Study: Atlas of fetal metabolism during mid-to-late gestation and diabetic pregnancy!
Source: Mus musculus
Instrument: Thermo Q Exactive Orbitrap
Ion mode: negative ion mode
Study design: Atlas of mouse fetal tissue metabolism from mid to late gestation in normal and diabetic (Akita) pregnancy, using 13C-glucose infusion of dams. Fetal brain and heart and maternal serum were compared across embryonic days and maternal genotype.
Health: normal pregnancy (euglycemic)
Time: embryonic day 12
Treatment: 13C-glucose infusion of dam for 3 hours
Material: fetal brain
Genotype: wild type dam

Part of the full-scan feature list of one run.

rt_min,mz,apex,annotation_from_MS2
6.53,272.9418,2.4e5,
6.59,320.0895,1.3e6,
6.59,305.0425,5.7e5,
6.59,215.0306,5.0e5,
6.59,208.9836,3.1e5,
6.59,179.0539,2.5e5,
6.59,189.0019,2.2e5,
6.64,160.8399,1.6e6,
6.64,197.8057,1.4e6,
6.64,195.8087,1.0e6,
6.64,199.8028,6.3e5,
6.64,246.0551,6.1e5,
6.64,164.8339,5.4e5,
6.70,96.9678,6.0e6,
6.70,145.0121,1.3e6,
6.74,226.9943,3.7e6,
6.74,242.0319,2.7e6,
6.74,217.0463,1.2e6,
6.74,208.9324,9.9e5,
6.74,210.9294,3.9e5,
6.74,226.0103,3.3e5,
6.80,288.1179,6.2e5,
6.80,173.0069,3.7e5,
6.80,181.0696,3.2e5,
6.80,192.0492,2.9e5,
6.80,308.0964,2.4e5,
6.80,176.0074,2.3e5,
6.86,118.0489,6.1e6,
6.86,166.0521,1.8e6,
6.86,275.0519,9.2e5,
6.86,157.0345,8.8e5,
6.91,195.0488,1.7e7,
6.91,387.0751,3.2e5,
6.91,115.0016,2.7e5,
6.91,299.0223,2.3e5,
6.97,271.0019,7.1e5,
7.01,364.0890,9.0e5,
7.01,320.0629,2.2e5,
7.07,79.9550,9.5e5,
7.07,88.0383,6.4e5,
7.12,124.0195,1.9e6,
7.12,124.0089,1.2e6,
7.12,624.0609,6.4e5,
7.12,124.0417,5.6e5,
7.12,124.0113,5.5e5,
7.12,874.0885,3.6e5,
7.12,749.0748,3.6e5,
7.12,123.9870,3.5e5,
7.17,124.0052,2.1e8,
7.17,249.0199,2.6e7,
7.17,318.0932,6.3e6,
7.17,125.0085,4.5e6,
7.17,171.0042,3.5e6,
7.17,381.1071,2.8e6,
7.17,499.0472,2.0e6,
7.17,125.0047,1.5e6,
7.17,130.0489,9.6e5,
7.17,125.0023,6.1e5,
7.17,256.0934,5.6e5,
7.17,506.1205,5.3e5,
7.17,163.9976,3.6e5,
7.17,374.0335,2.9e5,
7.17,335.0925,2.7e5,
7.17,631.1345,2.3e5,
7.22,124.0005,1.3e6,
7.22,91.0485,9.4e5,
7.22,123.9991,5.9e5,
7.22,197.0198,4.1e5,
7.22,304.0683,4.0e5,
7.22,147.0663,3.5e5,
7.22,123.9936,2.7e5,
7.27,316.0317,1.7e6,
7.27,124.0015,1.2e6,
7.27,505.1020,5.3e5,
7.27,298.0212,4.6e5,
7.27,123.9684,3.6e5,
7.27,124.0127,3.5e5,
7.27,387.1618,3.3e5,
7.32,88.0385,1.1e7,
7.32,300.0370,5.9e6,
7.32,123.9908,1.7e6,
7.32,124.0210,1.4e6,
7.32,254.0132,2.7e5,
7.32,630.1158,2.7e5,
7.32,270.0745,2.2e5,
7.32,124.0433,2.2e5,
7.37,175.0226,3.9e7,
7.37,130.0600,8.0e6,
7.37,131.0440,3.0e6,
7.37,359.0398,8.6e5,
7.37,115.0016,5.5e5,
7.37,787.1104,3.7e5,
7.42,145.0597,1.5e7,
7.42,174.0148,4.0e6,
7.42,662.0966,2.8e6,
7.42,351.0540,1.6e6,
7.42,346.0529,1.3e6,
7.42,127.0492,4.0e5,
7.42,540.0493,4.0e5,
7.42,148.0697,2.7e5,
7.47,371.0801,1.1e6,
7.47,367.0487,9.2e5,
7.47,108.0104,9.0e5,
7.47,379.0658,3.0e5,
7.47,174.9962,2.6e5,
7.47,113.0336,2.5e5,
7.52,165.0171,1.6e6,
7.52,385.0595,2.5e5,
7.57,431.0876,1.5e6,
7.57,154.0600,8.6e5,
7.57,218.0648,6.9e5,
7.63,149.0537,1.2e6,
7.68,306.0742,1.3e7,
7.68,130.0398,4.5e5,
7.68,307.0709,3.4e5,
7.68,338.0703,3.0e5,
7.72,146.0437,6.0e7,
7.72,286.0580,1.3e6,
7.72,231.0601,6.0e5,
7.72,152.5324,5.0e5,
7.72,292.0781,4.2e5,
7.77,188.0542,3.0e6,
7.77,161.0433,6.9e5,
7.77,261.0708,5.8e5,
7.77,489.1386,3.3e5,
7.77,146.0648,2.3e5,
7.83,214.0465,7.0e6,
7.83,146.0388,7.7e5,
7.83,95.9598,3.5e5,
7.83,146.0360,2.5e5,
7.88,146.0437,7.8e7,
7.88,148.0504,2.2e7,
7.88,147.0471,2.0e7,
7.88,149.0538,5.0e6,
7.88,128.0332,3.3e6,
7.88,102.0541,2.5e6,
7.88,150.0571,1.6e6,
7.88,104.0333,1.5e6,
7.88,130.0399,7.4e5,
7.88,129.0366,7.0e5,
7.88,103.0574,6.9e5,
7.88,397.1114,3.8e5,
7.88,104.0607,3.0e5,
7.88,228.0621,3.0e5,
7.88,168.0257,2.4e5,
7.93,244.0571,3.4e7,
7.93,182.0566,7.9e6,
7.93,329.1093,2.5e6,
7.93,122.9832,1.7e6,
7.93,78.9572,1.6e6,
7.93,427.1216,1.1e6,
7.93,280.0334,9.0e5,
7.93,152.0096,9.0e5,
7.93,331.1160,7.9e5,
7.93,146.0240,6.5e5,
7.93,365.1218,5.9e5,
7.93,225.0624,5.8e5,
7.93,168.0409,5.4e5,
7.93,135.0381,4.7e5,
7.93,200.0671,4.4e5,
7.93,174.0618,2.6e5,
7.93,96.9569,2.5e5,
7.93,548.1863,2.3e5,
7.93,96.9778,2.3e5,
7.93,174.0293,2.2e5,
7.97,110.9832,7.2e5,
7.97,74.0229,4.3e5,
7.97,146.0506,4.2e5,
8.03,96.9676,2.2e7,
8.03,343.1246,3.5e5,
8.08,174.0385,5.1e7,
8.08,160.0594,5.8e6,
8.08,130.0489,9.5e5,
8.08,114.0176,4.7e5,
8.08,88.0385,4.5e5,
8.08,178.0522,2.4e5,
8.13,132.0281,2.3e7,
8.13,133.0314,5.4e6,
8.13,134.0348,4.1e6,
8.13,166.0270,4.3e5,
8.13,174.0320,3.7e5,
8.13,315.0935,3.6e5,
8.13,174.0861,3.5e5,
8.13,174.0655,2.4e5,
8.18,134.0450,6.0e5,
8.18,159.0277,4.7e5,
8.18,300.0466,4.4e5,
8.23,366.0647,4.6e5,
8.23,165.0383,4.0e5,
8.23,384.0752,2.6e5,
8.28,191.0175,1.3e7,
8.28,147.0278,8.3e6,
8.28,129.0172,5.4e6,
8.28,87.0068,7.0e5,
8.28,111.0067,5.6e5,
8.28,274.1024,3.0e5,
8.28,85.0276,2.7e5,
8.28,487.0956,2.6e5,
8.34,209.0282,5.9e6,
8.34,171.0042,2.9e6,
8.34,363.0307,1.0e6,
8.34,381.0410,7.0e5,
8.34,429.0546,3.5e5,
8.34,409.0398,2.5e5,
8.39,401.0540,3.1e6,
8.39,419.0646,2.3e6,
8.39,383.0437,1.7e6,
8.39,427.0499,2.4e5,
8.44,323.0259,6.8e5,
8.44,119.0239,2.5e5,
8.49,210.0264,2.7e7,
8.49,192.0158,2.2e6,
8.49,302.5312,1.5e6,
8.49,316.0317,9.1e5,
8.49,632.0951,6.7e5,
8.49,120.9788,5.0e5,
8.49,612.0892,4.8e5,
8.49,148.0310,4.4e5,
8.49,232.0083,3.8e5,
8.49,130.0601,3.5e5,
8.49,843.1299,2.7e5,
8.49,211.0236,2.4e5,
8.55,606.0694,7.9e6,
8.55,298.0214,1.1e6,
8.55,166.0124,6.6e5,
8.55,611.0857,3.4e5,
8.60,117.0173,4.1e6,
8.60,426.0188,3.5e6,
8.60,118.0206,9.1e5,
8.60,119.0240,6.9e5,
8.60,112.0496,4.4e5,
8.60,149.0344,2.7e5,
8.60,562.0789,2.4e5,
8.65,140.0096,2.1e7,
8.65,351.0447,6.5e5,
8.65,147.0189,4.9e5,
8.65,112.0383,3.5e5,
8.65,190.0157,2.5e5,
8.65,243.0254,2.4e5,
8.70,239.0322,3.3e5,
8.70,492.0626,2.6e5,
8.75,281.0286,2.4e6,
8.81,145.0121,7.5e6,
8.81,101.0224,1.8e6,
8.81,102.0258,6.1e5,
8.81,303.0104,3.4e5,
8.81,193.0331,3.1e5,
8.81,103.0291,2.6e5,
8.92,237.9866,1.3e6,
8.92,333.0565,1.2e6,
8.97,115.0016,2.0e6,
8.97,288.9944,2.6e5,
8.97,174.9447,2.6e5,
8.97,117.0081,2.4e5,
9.02,277.0313,9.9e5,
9.02,254.9112,6.8e5,
9.02,133.0058,3.8e5,
9.02,140.9152,3.5e5,
9.02,307.0048,2.9e5,
9.02,238.8922,2.3e5,
9.07,96.9676,1.0e7,
9.07,194.9443,8.8e6,
9.07,179.0539,8.5e6,
9.07,292.9212,3.3e6,
9.07,176.9337,2.1e6,
9.07,445.0494,2.1e6,
9.07,259.0204,8.5e5,
9.07,321.0606,6.1e5,
9.07,356.9965,5.0e5,
9.07,238.9749,3.7e5,
9.07,334.8770,3.2e5,
9.07,390.8973,3.2e5,
9.07,105.0173,2.4e5,
9.07,322.0637,2.2e5,
9.13,133.0121,8.2e7,
9.13,134.0154,2.1e7,
9.13,135.0188,1.6e7,
9.13,115.0017,6.6e6,
9.13,136.0221,4.1e6,
9.13,116.0050,1.1e6,
9.13,275.0196,8.0e5,
9.13,117.0083,8.0e5,
9.13,230.9890,6.2e5,
9.13,71.0120,3.9e5,
9.13,276.0227,3.7e5,
9.13,314.9029,3.5e5,
9.13,412.8788,3.0e5,
9.13,216.9262,2.7e5,
9.18,133.0279,7.3e5,
9.18,266.9656,4.7e5,
9.23,168.9885,1.4e6,
9.23,132.9958,5.2e5,
9.23,171.9986,4.0e5,
9.23,189.0494,3.5e5,
9.23,304.9890,3.5e5,
9.23,289.0308,3.3e5,
9.29,96.9676,8.3e6,
9.29,377.0096,8.9e5,
9.29,349.0189,4.4e5,
9.29,380.0196,2.8e5,
9.34,314.0163,2.9e6,
9.34,423.0189,9.9e5,
9.34,422.0227,2.7e5,
9.34,289.1132,2.5e5,
9.40,207.0125,8.5e6,
9.40,415.0332,5.7e5,
9.45,404.0107,4.7e6,
9.45,565.0429,2.8e6,
9.45,571.0630,9.1e5,
9.45,567.0494,8.8e5,
9.45,568.0529,8.3e5,
9.45,570.0596,3.6e5,
9.45,282.0181,2.8e5,
9.50,195.9899,6.9e6,
9.50,124.0053,1.7e6,
9.50,152.0001,1.0e6,
9.55,78.9572,6.2e5,
9.55,603.9606,2.7e5,
9.61,505.9841,1.6e7,
9.61,135.0277,1.5e7,
9.61,527.9531,5.8e6,
9.61,263.4734,3.6e6,
9.61,426.0190,1.6e6,
9.61,402.9917,1.3e6,
9.61,508.9941,7.1e5,
9.61,516.9687,5.4e5,
9.61,511.0006,4.6e5,
9.61,264.4721,3.9e5,
9.61,530.9636,2.7e5,
9.61,252.4886,2.6e5,
9.61,362.0480,2.5e5,
9.61,625.9294,2.3e5,
9.66,175.0339,6.8e5,
9.66,176.0373,2.7e5,
9.66,132.0281,2.7e5,
9.66,134.0450,2.2e5,
9.71,259.0205,1.5e6,
9.71,241.0575,7.5e5,
9.71,265.0406,3.3e5,
9.71,262.0306,2.9e5,
9.87,316.0318,2.5e5,
9.92,401.0573,1.5e6,
9.92,151.0359,3.1e5,
9.92,489.0724,3.0e5,
9.97,303.0811,4.5e6,spaglumic acid; C11H16N2O8 [M-H]-
9.97,285.0707,6.5e5,C11H13N2O7-
9.97,184.9833,5.3e5,
9.97,402.0077,2.9e5,
10.03,166.0522,9.2e5,
10.03,146.0437,3.4e5,
10.03,190.0336,3.1e5,
10.09,88.9861,4.3e5,
10.14,209.0281,8.1e5,
10.14,165.0383,3.7e5,
10.20,611.1397,1.2e7,
10.20,305.0664,3.2e6,
10.20,633.1223,5.7e5,
10.20,709.1142,3.2e5,
10.25,535.0799,4.5e5,
10.25,210.9701,3.2e5,
10.31,96.9581,7.4e5,
10.31,204.9968,2.8e5,
10.36,261.0708,2.7e5,
10.42,96.9582,5.2e6,
10.42,166.9729,4.8e5,
10.42,138.9685,3.9e5,
10.47,264.9405,4.2e5,
10.47,174.9352,3.7e5,
10.47,216.9073,2.9e5,
10.47,194.9345,2.9e5,
10.47,98.9539,2.7e5,
10.47,270.9233,2.5e5,
10.47,118.9400,2.4e5,
10.53,194.9253,4.7e6,
10.53,196.9211,4.1e5,
10.64,482.9573,4.9e6,
10.64,504.9259,1.7e6,
10.64,251.9597,1.2e6,
10.64,442.0135,4.6e5,
10.64,485.9672,4.1e5,
10.64,288.9849,3.5e5,
10.64,402.9917,3.5e5,
10.64,487.9740,2.6e5,
10.70,173.0070,2.5e6,
10.70,129.0172,8.5e5,
10.70,174.0103,7.0e5,
10.70,175.0138,6.0e5,
10.70,130.0206,3.0e5,
10.76,191.0175,2.4e7,
10.76,192.0209,6.0e6,
10.76,193.0241,5.7e6,
10.76,194.0276,1.6e6,
10.76,111.0067,7.9e5,
10.76,195.0311,5.2e5,
10.76,294.9910,3.5e5,
10.76,112.0101,2.4e5,
10.93,338.9859,5.1e5,
10.98,481.9733,1.0e6,
10.98,166.0522,9.6e5,
10.98,251.4677,5.2e5,
